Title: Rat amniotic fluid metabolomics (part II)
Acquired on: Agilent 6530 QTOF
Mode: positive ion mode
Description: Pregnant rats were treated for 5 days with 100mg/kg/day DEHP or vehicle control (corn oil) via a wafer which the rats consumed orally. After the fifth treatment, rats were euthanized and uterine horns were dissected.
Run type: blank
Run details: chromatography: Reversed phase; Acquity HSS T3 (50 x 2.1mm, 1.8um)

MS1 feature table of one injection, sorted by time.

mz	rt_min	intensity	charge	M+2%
796.058	24.72	8.1e3	-	-
790.060	24.72	7.0e3	-	-
413.761	24.72	6.1e3	2	-
820.563	24.72	5.9e3	2	-
791.052	24.72	5.0e3	-	-
894.547	24.72	3.8e3	1	-
412.761	24.72	1.2e4	2	-
787.565	24.72	1.0e4	2	-
799.556	24.72	8.1e3	2	-
504.347	24.72	4.8e3	1	-
852.545	24.72	4.7e3	1	-
809.066	24.73	1.0e4	-	-
398.784	24.73	9.1e3	2	-
394.751	24.73	8.7e3	2	-
398.288	24.74	1.5e4	-	-
759.617	24.74	1.2e4	-	-
771.587	24.74	6.7e3	-	-
805.564	24.74	6.7e3	2	-
726.541	24.74	4.8e3	1	-
775.044	24.74	4.3e3	1	-
784.060	24.75	1.6e4	-	-
818.602	24.75	1.2e4	-	-
778.073	24.75	7.1e3	2	-
789.045	24.82	8.3e3	2	-
478.330	24.83	1.9e4	1	-
781.573	24.83	1.0e4	-	-
771.568	24.83	5.6e3	2	-
391.777	24.83	4.5e3	1	-
804.562	24.84	1.2e4	2	-
339.184	24.84	9.0e3	1	44
844.542	24.84	8.4e3	1	-
805.576	24.85	8.2e3	-	-
797.067	24.86	1.4e4	-	-
797.588	24.86	1.0e4	-	-
791.571	24.86	6.8e3	-	-
806.576	24.86	6.8e3	1	-
733.619	24.86	6.6e3	-	-
817.066	24.87	2.0e4	1	-
813.574	24.87	5.5e3	2	-
425.770	24.87	8.0e3	2	-
752.556	24.87	4.7e3	1	27
415.759	24.87	4.2e3	2	-
834.073	24.88	1.4e4	-	-
853.570	24.88	1.2e4	2	-
828.578	24.88	4.1e3	2	-
825.558	24.88	4.0e3	2	-
814.560	24.89	7.9e3	1	-
748.581	24.89	6.6e3	1	-
842.566	24.89	5.0e3	2	-
426.766	24.89	4.6e3	2	-
918.553	24.89	4.4e3	1	28
411.789	24.89	3.8e3	-	-
445.765	24.89	3.6e3	2	-
756.587	24.90	5.8e3	-	-
143.959	24.91	2.3e4	-	-
184.985	24.91	2.1e4	1	44
167.012	24.91	1.1e4	1	-
145.954	24.91	9.9e3	1	17
168.982	24.91	9.3e3	-	-
99.970	24.91	8.7e3	-	-
116.986	24.91	5.4e3	-	-
798.597	24.92	1.8e4	1	25
793.576	24.92	1.3e4	-	-
820.581	24.92	1.1e4	-	-
404.780	24.92	9.0e3	2	-
140.995	24.92	7.3e3	-	-
411.294	24.92	6.5e3	2	-
785.607	24.92	5.9e3	-	-
793.062	24.92	5.7e3	1	-
418.778	24.92	5.7e3	2	-
802.569	24.92	4.7e3	1	-
141.960	24.92	4.2e3	-	-
101.965	24.92	3.8e3	-	-
821.579	24.92	1.1e4	2	-
745.614	24.92	1.1e4	1	-
806.588	24.92	7.7e3	1	-
841.573	24.92	7.5e3	2	-
810.076	24.92	7.5e3	-	-
504.346	24.92	6.8e3	1	-
744.565	24.92	6.3e3	-	-
809.068	24.92	5.8e3	-	-
823.580	24.92	4.0e3	2	-
806.072	24.93	8.7e3	-	-
826.561	24.93	4.3e3	2	-
821.071	24.93	4.1e3	-	-
818.073	24.94	2.2e4	2	-
894.553	24.94	5.1e3	1	-
433.765	24.95	4.5e3	2	-
361.168	24.95	4.0e3	-	-
768.559	24.96	2.1e4	1	-
838.570	24.96	5.1e3	-	-
839.059	24.96	5.1e3	2	-
718.575	24.97	7.4e3	1	14
790.603	25.05	4.0e3	-	-
744.556	25.07	7.1e3	-	-
814.560	25.08	1.1e4	2	-
421.763	25.09	8.6e3	2	-
820.613	25.09	8.0e3	-	-
414.775	25.09	4.0e3	-	-
817.581	25.10	1.5e4	2	-
337.168	25.10	7.7e3	1	44
817.090	25.10	5.2e3	-	-
424.782	25.11	1.2e4	2	-
870.554	25.11	1.1e4	1	-
424.303	25.11	6.2e3	-	-
422.764	25.11	4.1e3	2	-
761.589	25.11	3.7e3	-	-
506.361	25.12	1.6e4	1	7
831.598	25.12	1.5e4	-	-
839.592	25.12	6.8e3	-	-
840.064	25.12	5.6e3	-	-
783.595	25.12	5.2e3	-	-
830.579	25.12	2.0e4	2	-
833.586	25.12	1.2e4	-	-
832.081	25.12	6.4e3	1	75
720.589	25.13	2.5e4	1	10
855.586	25.13	4.4e3	2	-
773.067	25.13	4.2e3	-	-
379.772	25.14	8.8e3	2	-
771.632	25.14	8.1e3	-	-
760.586	25.14	7.3e3	-	-
772.605	25.14	5.7e3	-	-
405.293	25.14	4.4e3	2	-
835.073	25.14	3.6e3	-	-
794.602	25.15	1.7e4	1	-
742.571	25.15	1.3e4	1	-
784.576	25.15	8.8e3	1	-
810.071	25.15	7.3e3	-	-
798.080	25.15	5.0e3	1	-
702.542	25.15	4.0e3	1	-
766.571	25.16	2.0e4	1	-
793.601	25.16	6.1e3	-	-
785.064	25.16	6.0e3	1	-
752.558	25.16	4.9e3	1	-
391.771	25.17	1.2e4	2	-
800.072	25.17	5.6e3	1	-
828.562	25.17	4.0e3	-	-
819.078	25.17	7.3e3	-	-
759.602	25.17	3.7e3	-	-
406.778	25.18	1.7e4	2	-
804.574	25.18	5.6e3	-	-
399.772	25.18	4.5e3	2	-
417.788	25.19	8.4e3	-	-
815.591	25.19	4.7e3	-	-
822.082	25.19	4.6e3	-	-
799.569	25.20	8.5e3	-	-
821.603	25.20	7.0e3	-	-
758.578	25.20	5.5e3	-	-
820.076	25.20	3.8e3	-	-
825.588	25.20	3.6e3	-	-
876.572	25.21	5.3e3	1	-
807.583	25.21	4.2e3	-	-
127.982	25.22	4.2e3	-	-
866.548	25.22	4.1e3	1	-
613.480	25.22	2.0e4	1	10
407.760	25.22	1.3e4	2	-
840.580	25.22	1.2e4	1	-
842.597	25.22	9.4e3	-	-
800.564	25.22	6.1e3	2	-
169.986	25.22	4.6e3	-	-
776.561	25.23	2.1e4	1	17
782.580	25.23	1.1e4	-	-
893.715	25.23	1.1e4	1	23
176.953	25.23	3.7e3	-	-
819.610	25.24	2.3e4	1	-
563.464	25.24	1.8e4	1	-
141.961	25.24	7.5e3	-	-
780.561	25.24	7.1e3	-	-
174.957	25.24	4.7e3	-	-
418.298	25.26	9.0e3	2	-
902.581	25.27	4.0e3	1	-
392.780	25.27	1.8e4	2	-
824.604	25.27	6.9e3	1	-
401.767	25.27	3.8e3	2	-
811.081	25.27	3.6e3	-	-
798.607	25.28	1.3e4	-	-
799.082	25.28	1.1e4	-	-
865.577	25.28	3.7e3	2	-
896.567	25.29	1.1e4	1	22
363.183	25.29	7.1e3	1	51
841.574	25.29	6.0e3	2	-
434.772	25.30	7.1e3	2	-
841.074	25.32	5.7e3	1	-
796.617	25.32	2.6e4	-	-
844.085	25.33	6.4e3	1	-
823.079	25.33	6.4e3	2	-
801.566	25.34	1.3e4	2	-
617.512	25.34	3.6e3	1	-
816.588	25.35	2.0e4	1	-
822.590	25.35	7.6e3	-	-
774.543	25.36	2.2e4	1	-
395.757	25.36	1.8e4	2	-
416.779	25.36	8.8e3	2	-
438.286	25.36	4.6e3	-	-
805.095	25.37	1.3e4	2	-
775.067	25.37	4.9e3	1	-
428.793	25.37	4.2e3	-	-
779.592	25.38	4.0e3	2	-
685.437	25.39	7.6e3	1	-
778.599	25.39	6.8e3	2	-
808.094	25.39	3.9e3	-	-
807.083	25.39	3.7e3	-	-
839.600	25.39	3.6e3	-	-
809.092	25.39	3.6e3	-	-
824.603	25.40	6.9e3	1	48
429.788	25.40	5.9e3	2	-
821.614	25.42	9.0e3	-	-
846.601	25.42	7.5e3	1	-
728.558	25.42	1.9e4	1	14
842.600	25.42	1.7e4	1	-
400.778	25.42	1.5e4	2	-
750.541	25.42	1.1e4	1	-
383.756	25.42	1.1e4	2	-
780.565	25.42	6.6e3	-	-
639.496	25.43	2.4e4	1	-
404.780	25.43	9.7e3	2	-
127.968	25.43	5.3e3	-	-
831.598	25.43	3.8e3	-	-
689.513	25.44	3.9e3	1	-
413.780	25.45	4.2e3	-	-
884.600	25.45	3.8e3	1	-
862.611	25.45	3.8e3	-	-
303.227	25.46	4.1e3	2	-
549.487	25.47	4.9e3	1	-
800.606	25.47	1.5e4	1	-
787.645	25.47	1.4e4	-	-
805.606	25.47	5.3e3	-	-
818.097	25.47	4.7e3	-	-
419.785	25.48	6.6e3	2	-
405.786	25.48	5.7e3	-	-
844.613	25.49	1.9e4	1	-
893.717	25.49	9.0e3	1	28
127.956	25.49	6.5e3	-	-
127.981	25.49	4.5e3	-	-
454.279	25.49	3.9e3	2	-
778.573	25.50	8.1e3	1	-
430.795	25.50	5.5e3	2	-
408.765	25.50	4.2e3	2	-
188.918	25.50	4.1e3	-	-
427.773	25.52	5.1e3	2	-
426.775	25.53	1.1e4	2	-
880.570	25.53	6.7e3	1	30
754.571	25.53	4.4e3	1	-
820.084	25.53	3.7e3	-	-
815.592	25.54	8.2e3	2	-
810.105	25.55	1.3e4	-	-
869.602	25.55	7.8e3	1	33
421.289	25.56	1.1e4	2	-
422.288	25.56	6.0e3	2	-
819.093	25.56	4.9e3	-	-
804.620	25.57	1.6e4	2	-
812.089	25.57	1.2e4	1	-
746.570	25.57	5.8e3	1	-
815.093	25.57	5.5e3	-	-
840.103	25.57	4.0e3	1	-
415.782	25.61	3.8e3	2	-
890.546	25.61	3.6e3	-	-
772.621	25.62	1.9e4	1	19
832.596	25.62	1.1e4	2	-
799.598	25.62	6.1e3	2	-
817.078	25.62	6.0e3	-	-
506.361	25.62	1.9e4	1	6
811.098	25.62	1.2e4	-	-
872.572	25.62	1.1e4	1	-
405.790	25.62	7.8e3	2	-
339.183	25.62	7.6e3	1	45
842.082	25.62	5.3e3	1	-
619.294	25.62	3.9e3	-	-
860.612	25.63	2.2e4	1	23
438.792	25.63	1.3e4	2	-
841.590	25.63	5.8e3	-	-
834.100	25.64	4.2e3	-	-
818.122	25.65	5.6e3	-	-
878.587	25.65	3.6e3	-	-
819.112	25.66	2.7e4	1	13
822.118	25.66	5.7e3	1	-
828.100	25.66	4.7e3	2	-
844.114	25.66	4.0e3	-	-
853.097	25.67	3.9e3	2	-
845.113	25.67	3.7e3	-	-
836.116	25.68	4.6e3	-	-
822.633	25.69	2.2e4	1	-
434.297	25.69	1.8e4	2	-
895.614	25.69	1.1e4	1	23
832.607	25.69	6.3e3	-	-
840.120	25.69	3.7e3	1	-
895.621	25.70	1.1e4	1	23
435.296	25.70	9.8e3	2	-
864.623	25.70	5.5e3	2	-
427.306	25.70	3.9e3	-	-
430.795	25.71	7.9e3	2	-
906.588	25.71	4.6e3	1	-
426.809	25.71	4.4e3	-	-
467.287	25.71	3.8e3	2	-
864.632	25.72	4.8e3	2	-
901.624	25.72	3.8e3	-	-
844.617	25.73	2.7e4	1	-
807.631	25.73	1.2e4	-	-
901.634	25.73	4.0e3	-	-
849.620	25.74	3.8e3	1	-
808.598	25.75	1.1e4	-	-
783.609	25.75	4.5e3	-	-
868.608	25.76	4.8e3	1	-
721.560	25.77	5.3e3	2	-
575.504	25.77	2.0e4	1	-
689.511	25.77	1.6e4	1	16
893.718	25.77	7.5e3	-	-
786.625	25.77	6.4e3	1	-
677.467	25.77	6.1e3	1	19
313.274	25.77	4.6e3	1	-
316.235	25.78	1.6e4	2	-
610.541	25.78	1.4e4	1	-
638.573	25.78	9.1e3	-	-
624.556	25.78	5.3e3	1	-
848.623	25.78	5.0e3	-	-
631.468	25.78	4.8e3	1	27
649.436	25.78	3.7e3	1	50
782.574	25.79	6.1e3	-	-
780.555	25.79	5.7e3	1	-
905.753	25.80	5.4e3	-	-
188.978	25.82	4.0e3	-	-
182.972	25.82	3.7e3	-	-
142.991	25.84	7.7e3	-	-
185.990	25.84	4.6e3	-	-
773.653	25.85	2.8e4	1	14
406.304	25.86	2.0e4	2	-
809.629	25.86	7.0e3	-	-
904.602	25.86	4.2e3	-	-
144.977	25.86	3.8e3	-	-
426.793	25.87	2.2e4	2	-
435.796	25.87	3.6e3	2	-
787.645	25.87	4.1e3	-	-
860.613	25.88	1.4e4	-	-
186.981	25.89	2.2e4	-	-
886.624	25.89	5.1e3	1	-
127.956	25.92	8.2e3	-	-
127.982	25.92	5.2e3	-	-
419.310	25.93	2.3e4	2	-
806.644	25.93	1.2e4	1	-
428.298	25.93	4.8e3	2	-
214.918	25.94	4.7e3	-	-
878.617	25.94	4.3e3	-	-
879.620	25.94	4.1e3	-	-
185.111	25.94	3.7e3	-	-
144.980	25.94	3.6e3	-	-
820.619	25.95	1.9e4	-	-
906.755	25.95	4.9e3	-	-
418.798	25.95	4.8e3	-	-
685.554	25.95	4.7e3	-	-
870.636	25.96	2.1e4	1	20
603.500	25.96	1.6e4	1	12
127.966	25.96	7.5e3	-	-
941.721	25.96	5.2e3	1	-
943.735	25.96	4.6e3	1	34
443.804	25.96	4.5e3	2	-
133.930	25.96	4.4e3	-	-
173.962	25.96	4.3e3	-	-
917.719	25.97	6.2e3	1	-
182.972	25.97	3.7e3	-	-
935.730	25.97	4.1e3	1	-
155.003	25.98	4.7e3	-	-
848.653	25.99	1.8e4	1	19
798.638	25.99	1.2e4	-	-
905.751	25.99	7.1e3	-	-
650.573	26.00	9.5e3	-	-
619.530	26.01	1.1e4	1	14
811.656	26.01	6.6e3	-	-
638.536	26.01	5.7e3	-	-
786.609	26.01	5.2e3	-	-
699.473	26.01	4.1e3	1	-
693.473	26.01	4.0e3	1	-
703.491	26.02	1.0e4	1	15
758.574	26.02	4.4e3	1	-
339.292	26.02	3.6e3	1	-
664.590	26.02	1.9e4	-	-
639.004	26.02	5.2e3	2	-
675.453	26.02	5.1e3	1	55
714.454	26.02	3.7e3	-	-
909.718	26.03	1.0e4	1	26
657.488	26.03	7.1e3	1	27
825.676	26.03	6.9e3	1	-
651.578	26.03	4.9e3	1	-
894.717	26.03	4.1e3	-	-
167.013	26.04	2.2e4	-	-
139.986	26.05	3.9e3	-	-
730.575	26.05	3.7e3	1	-
602.676	26.06	6.9e3	-	-
832.899	26.07	2.4e4	1	-
814.866	26.07	7.8e3	-	-
848.893	26.07	5.6e3	-	-
811.874	26.07	4.8e3	-	-
144.983	26.07	4.2e3	-	-
832.662	26.07	2.3e4	1	-
158.012	26.07	5.6e3	-	-
921.739	26.07	5.5e3	-	-
780.574	26.07	5.5e3	1	-
794.827	26.08	8.6e3	-	-
795.855	26.08	6.1e3	-	-
870.890	26.08	5.6e3	-	-
820.853	26.08	4.9e3	-	-
